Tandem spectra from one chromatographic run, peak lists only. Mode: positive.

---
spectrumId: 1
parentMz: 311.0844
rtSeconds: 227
mzs: [92.051, 108.046, 109.049, 126.068, 141.056, 154.063, 155.070, 156.013, 156.079, 157.016, 157.050, 157.082, 173.061, 218.025, 230.082, 245.105, 246.109, 311.082]
intensities: [13.4, 31.5, 1.9, 2.0, 4.3, 9.1, 7.5, 37.0, 100.0, 3.0, 2.0, 5.9, 6.1, 14.1, 5.6, 14.5, 2.8, 21.2]

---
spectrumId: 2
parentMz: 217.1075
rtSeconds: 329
mzs: [82.981, 84.997, 103.009, 156.081, 162.098, 184.114, 185.117, 186.053, 196.115, 212.109, 213.108]
intensities: [3.7, 4.7, 7.0, 5.5, 4.4, 100.0, 11.2, 4.7, 6.7, 65.5, 10.5]

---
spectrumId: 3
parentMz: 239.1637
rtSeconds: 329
mzs: [84.998, 103.008, 156.084, 172.946, 184.114, 185.118, 212.109]
intensities: [13.5, 17.7, 13.3, 10.5, 69.1, 11.2, 100.0]

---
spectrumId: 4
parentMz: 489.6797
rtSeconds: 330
mzs: [240.072, 258.083, 268.099, 269.104, 280.066, 305.084, 314.089, 316.089, 319.099, 328.104, 333.114, 334.116, 342.070, 342.118, 343.122, 370.095, 388.106, 489.679]
intensities: [5.9, 5.2, 66.3, 9.5, 6.7, 17.6, 25.0, 6.5, 45.7, 61.5, 93.4, 15.8, 5.1, 100.0, 14.8, 9.0, 9.2, 12.7]

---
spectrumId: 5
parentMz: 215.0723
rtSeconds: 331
mzs: [184.114, 185.121, 212.109, 213.112]
intensities: [78.1, 10.6, 100.0, 10.4]

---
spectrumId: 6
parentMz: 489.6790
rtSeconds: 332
mzs: [268.099, 269.103, 280.069, 298.078, 305.083, 314.091, 316.090, 319.098, 328.104, 329.107, 333.114, 334.107, 336.124, 342.119, 343.120, 370.103, 388.109, 489.673]
intensities: [50.1, 15.1, 6.8, 7.6, 18.4, 27.8, 4.7, 42.3, 55.2, 6.6, 78.8, 7.6, 8.1, 100.0, 10.1, 10.3, 8.2, 13.8]

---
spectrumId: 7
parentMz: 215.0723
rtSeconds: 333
mzs: [84.998, 184.114, 185.118, 212.109, 213.113]
intensities: [16.4, 100.0, 17.7, 76.9, 10.4]

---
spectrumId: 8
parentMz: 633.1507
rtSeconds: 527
mzs: [184.890, 209.029, 223.066, 224.066, 283.049, 284.816, 301.059, 303.054, 343.021, 355.072, 356.070, 357.068, 358.072, 361.033, 429.091, 633.149]
intensities: [2.2, 2.3, 2.9, 1.8, 2.3, 1.6, 1.8, 1.7, 2.5, 3.1, 2.1, 4.2, 1.8, 2.1, 1.8, 100.0]

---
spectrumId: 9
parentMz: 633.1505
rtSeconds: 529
mzs: [223.065, 225.060, 226.042, 267.002, 267.999, 269.001, 281.054, 285.009, 287.011, 299.066, 301.059, 343.014, 355.069, 356.074, 357.068, 358.068, 373.103, 633.149]
intensities: [4.2, 2.9, 1.9, 1.4, 1.8, 2.5, 1.7, 2.1, 1.6, 1.6, 1.7, 1.6, 3.5, 4.4, 9.7, 1.9, 1.4, 100.0]

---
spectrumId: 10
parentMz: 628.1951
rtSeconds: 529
mzs: [73.049, 149.046, 207.035, 223.067, 224.066, 225.045, 267.002, 281.051, 285.013, 286.012, 299.063, 300.062, 341.018, 355.072, 356.074, 357.071, 359.029, 371.102]
intensities: [13.8, 11.8, 14.3, 70.5, 19.4, 21.0, 26.1, 31.8, 35.3, 11.7, 30.0, 10.6, 22.4, 100.0, 38.6, 18.2, 20.3, 20.7]

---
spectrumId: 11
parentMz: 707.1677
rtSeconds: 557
mzs: [184.893, 223.063, 224.065, 225.064, 281.055, 282.057, 285.010, 299.066, 341.016, 343.014, 355.071, 356.068, 357.071, 359.031, 361.026, 373.103, 431.093, 707.168]
intensities: [1.1, 1.3, 1.4, 1.1, 1.8, 1.5, 1.3, 1.5, 1.1, 1.4, 2.2, 3.3, 4.7, 1.1, 1.2, 1.5, 1.7, 100.0]

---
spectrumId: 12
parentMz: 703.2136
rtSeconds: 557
mzs: [149.046, 184.076, 207.036, 223.065, 225.046, 267.001, 281.050, 285.014, 299.064, 341.019, 355.072, 356.071, 357.071, 359.031, 360.031, 371.104, 372.104, 429.089]
intensities: [15.2, 8.1, 7.7, 46.9, 12.4, 13.6, 21.8, 20.6, 23.5, 39.5, 100.0, 33.3, 21.0, 17.8, 9.1, 29.0, 11.3, 27.8]

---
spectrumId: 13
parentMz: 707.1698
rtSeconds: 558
mzs: [184.076, 216.926, 281.053, 283.053, 284.817, 355.072, 356.076, 357.071, 446.712, 707.168]
intensities: [2.8, 3.1, 2.0, 3.0, 2.2, 3.9, 2.2, 4.7, 2.0, 100.0]

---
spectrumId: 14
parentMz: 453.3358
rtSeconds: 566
mzs: [184.892, 187.039, 188.040, 242.852, 453.334]
intensities: [5.5, 100.0, 13.1, 11.0, 8.9]

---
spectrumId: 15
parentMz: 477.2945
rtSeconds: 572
mzs: [80.952, 91.057, 147.118, 184.890, 251.048, 253.044, 254.050, 307.114, 309.106, 310.109, 365.168, 366.176, 461.267]
intensities: [4.0, 5.2, 9.9, 16.0, 5.3, 100.0, 17.3, 6.6, 65.9, 7.7, 29.3, 8.4, 8.0]

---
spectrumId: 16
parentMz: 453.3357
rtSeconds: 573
mzs: [184.891, 187.039, 188.042, 205.042, 453.334]
intensities: [11.5, 100.0, 13.7, 3.3, 14.0]

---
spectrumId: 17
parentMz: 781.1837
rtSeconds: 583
mzs: [223.067, 224.063, 281.053, 282.052, 284.819, 299.066, 341.018, 342.019, 342.771, 355.068, 356.070, 357.069, 358.068, 371.106, 372.105, 373.098, 431.094, 781.188]
intensities: [3.2, 3.6, 6.4, 2.1, 2.1, 4.5, 3.2, 2.3, 3.1, 10.3, 7.0, 8.2, 4.2, 3.2, 3.0, 2.6, 3.7, 100.0]

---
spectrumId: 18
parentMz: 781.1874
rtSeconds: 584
mzs: [149.046, 216.926, 223.066, 281.050, 283.048, 284.819, 299.062, 301.063, 341.023, 343.018, 355.073, 356.071, 357.068, 358.064, 361.028, 372.099, 431.091, 781.187]
intensities: [3.5, 2.7, 4.4, 2.6, 2.7, 3.4, 3.6, 2.7, 4.6, 2.6, 9.9, 6.5, 8.7, 3.1, 2.6, 3.2, 5.2, 100.0]

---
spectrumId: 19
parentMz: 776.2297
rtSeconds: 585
mzs: [148.007, 223.068, 267.000, 281.052, 282.055, 285.010, 299.065, 341.019, 342.019, 355.070, 356.070, 357.070, 359.030, 371.098, 373.106, 429.089, 445.117, 488.285]
intensities: [8.4, 19.6, 9.4, 16.8, 12.0, 15.2, 19.0, 20.2, 10.3, 100.0, 23.4, 14.9, 10.2, 27.5, 10.0, 12.7, 8.2, 15.9]

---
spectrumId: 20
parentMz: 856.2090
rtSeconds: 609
mzs: [216.925, 223.063, 224.066, 267.003, 281.048, 282.052, 283.049, 299.061, 300.070, 355.073, 356.073, 357.069, 358.072, 360.027, 371.113, 372.104, 429.092, 856.205]
intensities: [3.3, 3.2, 3.6, 4.8, 3.5, 3.1, 3.8, 5.1, 3.4, 12.8, 10.3, 12.0, 8.1, 3.1, 3.4, 3.6, 3.6, 100.0]

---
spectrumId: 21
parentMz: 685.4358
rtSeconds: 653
mzs: [685.436]
intensities: [100.0]

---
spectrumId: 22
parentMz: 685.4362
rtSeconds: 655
mzs: [685.263, 685.436]
intensities: [0.6, 100.0]

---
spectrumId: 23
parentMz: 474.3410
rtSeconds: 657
mzs: [132.988, 208.044, 209.052, 471.325, 474.340]
intensities: [4.7, 12.6, 3.0, 3.4, 100.0]

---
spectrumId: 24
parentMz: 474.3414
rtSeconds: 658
mzs: [80.950, 208.046, 209.047, 471.333, 472.341, 474.341]
intensities: [5.6, 25.9, 12.7, 5.3, 4.9, 100.0]

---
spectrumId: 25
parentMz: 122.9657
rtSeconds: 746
mzs: [72.938, 81.939, 84.961, 90.950, 99.950, 100.946, 109.945]
intensities: [61.9, 89.0, 6.5, 19.8, 100.0, 13.9, 79.3]

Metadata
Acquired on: maXis
Preparation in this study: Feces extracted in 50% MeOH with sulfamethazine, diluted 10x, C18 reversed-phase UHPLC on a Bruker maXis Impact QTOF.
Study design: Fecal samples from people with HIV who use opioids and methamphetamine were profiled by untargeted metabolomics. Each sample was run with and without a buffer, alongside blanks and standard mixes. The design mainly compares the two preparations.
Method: C18 RP-UHPLC, Bruker maXis Impact
Run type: standard
Material: standard mix
Dataset: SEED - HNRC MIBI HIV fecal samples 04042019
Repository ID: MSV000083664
